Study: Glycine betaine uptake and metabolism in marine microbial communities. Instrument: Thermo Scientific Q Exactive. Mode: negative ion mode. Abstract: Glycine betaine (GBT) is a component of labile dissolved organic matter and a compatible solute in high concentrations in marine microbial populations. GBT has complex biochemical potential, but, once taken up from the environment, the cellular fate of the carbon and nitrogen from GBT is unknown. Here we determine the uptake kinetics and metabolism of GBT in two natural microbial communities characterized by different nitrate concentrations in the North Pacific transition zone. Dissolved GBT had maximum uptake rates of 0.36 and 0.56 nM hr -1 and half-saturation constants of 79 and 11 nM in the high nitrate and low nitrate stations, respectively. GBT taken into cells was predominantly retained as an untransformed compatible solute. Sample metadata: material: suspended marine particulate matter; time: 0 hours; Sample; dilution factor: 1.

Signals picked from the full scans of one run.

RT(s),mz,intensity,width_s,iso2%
784,60.988,5.8e6,3,-
784,60.008,2.2e6,11,-
784,60.989,2.7e6,4,-
785,60.995,2.5e6,3,-
785,60.983,1.3e6,2,-
785,60.996,5.7e6,3,-
785,60.989,3.7e6,9,-
786,132.056,9.5e5,5,-
786,60.988,4.6e6,3,-
786,60.008,2.5e6,5,-
786,61.001,1.4e6,4,-
786,60.983,8.7e5,3,-
787,60.995,2.6e6,3,-
787,60.983,1.4e6,4,-
787,133.013,8.0e5,11,-
788,107.035,1.9e6,4,-
788,61.001,1.4e6,2,-
788,83.024,1.3e6,2,-
788,109.040,1.3e6,4,-
788,91.029,6.9e5,4,-
788,65.013,6.5e5,3,-
788,145.051,6.2e5,4,-
788,60.996,5.7e6,2,-
788,60.983,1.4e6,2,-
789,60.995,2.7e6,3,-
789,61.000,1.4e6,3,-
789,60.983,1.2e6,3,-
790,60.989,2.8e6,5,-
790,61.000,1.2e6,2,-
790,60.984,1.2e6,3,-
790,60.983,1.2e6,2,-
791,60.988,5.7e6,2,-
791,60.983,1.2e6,2,-
791,61.001,1.1e6,3,-
792,60.984,1.2e6,2,-
793,60.988,4.1e6,2,-
794,106.040,4.3e6,7,-
794,107.035,1.1e6,3,-
794,132.056,7.5e5,7,-
798,109.040,1.2e6,4,-
798,83.024,1.0e6,4,-
799,61.001,1.2e6,2,-
799,214.071,1.1e6,22,-
800,60.983,8.7e5,3,-
801,60.996,5.3e6,3,2
801,60.989,3.2e6,4,-
801,60.008,1.9e6,2,-
801,61.001,1.4e6,3,-
801,60.983,1.2e6,5,-
804,60.008,2.0e6,4,-
806,60.988,5.2e6,2,-
806,90.970,2.0e6,38,-
806,61.001,8.2e5,2,-
807,60.988,5.5e6,2,-
807,60.989,2.4e6,2,-
807,60.983,7.7e5,2,-
807,60.995,2.6e6,7,-
807,60.983,1.2e6,4,-
808,60.988,5.3e6,3,-
808,61.001,1.4e6,6,-
809,132.056,7.2e5,6,-
811,106.040,3.6e6,8,-
812,60.008,2.3e6,6,-
812,107.035,1.2e6,7,-
814,61.001,1.4e6,5,-
816,60.995,2.8e6,6,-
816,60.008,2.3e6,7,-
816,61.001,1.1e6,4,-
817,60.988,5.8e6,3,-
817,60.996,5.5e6,4,-
817,60.989,2.4e6,4,-
817,60.983,1.4e6,3,-
817,61.001,1.1e6,4,-
817,60.984,8.0e5,6,-
818,60.983,8.3e5,3,-
820,109.040,7.1e5,6,-
820,74.993,2.0e6,52,-
821,60.988,5.5e6,2,-
821,60.989,2.0e6,4,-
821,60.983,1.0e6,3,-
822,60.988,2.1e6,2,-
822,61.001,1.1e6,4,-
822,61.001,1.0e6,2,-
823,60.999,8.3e5,5,-
823,61.001,1.3e6,3,-
823,60.983,1.2e6,2,-
824,83.024,1.1e6,2,-
826,60.008,2.3e6,2,-
826,132.056,8.8e5,3,-
827,107.035,1.5e6,3,-
827,60.988,4.0e6,3,-
828,60.995,2.1e6,2,-
828,60.989,1.8e6,2,-
828,60.983,9.7e5,4,-
829,61.001,1.2e6,2,-
829,60.983,1.2e6,3,-
829,65.013,7.0e5,2,-
830,60.989,5.6e6,7,-
830,60.984,1.0e6,3,-
834,61.001,1.4e6,2,-
835,132.056,6.7e5,2,-
836,107.035,1.6e6,2,-
836,145.051,7.0e5,2,-
836,91.029,6.3e5,2,-
838,61.001,1.4e6,4,-
838,60.983,1.3e6,2,-
839,60.996,5.6e6,3,-
839,60.995,2.6e6,4,-
841,60.996,4.4e6,2,-
841,60.989,2.0e6,3,-
841,60.995,2.0e6,2,-
841,60.983,1.3e6,4,-
841,61.001,9.8e5,3,-
841,132.056,7.8e5,8,-
841,60.988,5.8e6,2,-
841,60.995,2.6e6,2,-
841,61.001,1.3e6,2,-
841,83.024,1.2e6,2,-
841,109.040,1.1e6,3,-
841,96.951,6.3e5,2,-
843,96.951,1.8e6,3,-
843,61.001,1.4e6,2,-
843,96.951,2.5e6,2,-
843,60.989,1.9e6,2,-
843,60.983,1.4e6,6,-
844,96.966,3.0e6,2,-
844,96.951,2.0e6,2,-
844,61.001,1.4e6,2,-
844,98.963,4.0e6,2,-
844,60.008,2.4e6,16,-
844,79.956,1.6e6,2,-
845,96.941,8.0e5,3,-
845,96.951,5.1e6,3,-
845,107.035,1.6e6,4,-
845,96.977,1.1e6,4,-
845,83.024,9.4e5,4,-
846,96.967,5.7e6,2,-
846,96.951,1.4e6,2,-
846,96.941,1.4e6,3,-
846,96.952,3.5e6,2,-
846,96.953,2.4e6,4,-
846,97.963,9.7e5,4,-
848,79.956,2.9e6,3,-
848,194.904,8.4e5,5,-
848,97.205,9.3e5,5,-
849,60.008,2.5e6,12,-
849,216.897,1.2e6,18,-
849,292.895,8.8e5,8,-
849,96.714,1.1e6,5,-
850,60.989,2.6e6,2,-
850,96.964,2.3e6,3,-
850,61.001,1.6e6,2,-
850,96.951,5.5e6,2,-
850,195.926,2.0e6,13,-
851,314.865,3.7e6,13,-
851,176.916,1.2e6,13,-
851,96.941,1.1e6,3,-
851,96.977,8.8e5,3,-
852,79.956,3.2e6,8,-
852,96.941,1.4e6,4,-
852,96.977,1.4e6,2,-
852,96.954,1.3e6,4,-
852,330.842,1.3e6,15,-
852,96.963,1.2e6,11,-
853,216.909,3.0e6,17,-
853,196.931,2.0e6,15,-
853,232.874,6.3e5,19,-
853,96.977,8.9e5,3,-
854,96.951,5.1e6,3,-
854,106.040,2.5e6,2,-
854,194.950,7.9e5,11,-
854,107.035,7.6e5,2,-
854,60.996,3.8e6,2,-
854,96.974,6.8e5,4,-
855,96.951,5.0e6,3,-
855,60.995,2.9e6,4,-
855,60.983,1.3e6,2,-
855,96.941,1.0e6,7,-
855,259.840,9.4e5,22,-
856,96.951,4.6e6,2,-
856,96.976,1.2e6,4,-
857,96.967,2.4e6,3,-
857,96.965,1.6e6,3,-
857,96.714,7.0e5,5,-
857,179.882,6.3e5,12,-
857,96.966,3.4e6,3,-
857,96.965,2.1e6,4,-
857,96.953,1.6e6,8,-
857,97.205,6.6e5,6,-
858,106.040,2.3e6,3,-
858,96.953,1.5e6,4,-
858,96.967,3.6e6,3,-
858,60.008,2.1e6,3,-
859,136.939,1.8e6,24,-
859,152.917,8.9e5,22,-
860,96.967,2.7e6,2,-
860,96.953,9.0e5,2,-
860,96.976,6.6e5,6,-
860,96.951,2.5e6,3,-
861,98.963,3.0e6,4,-
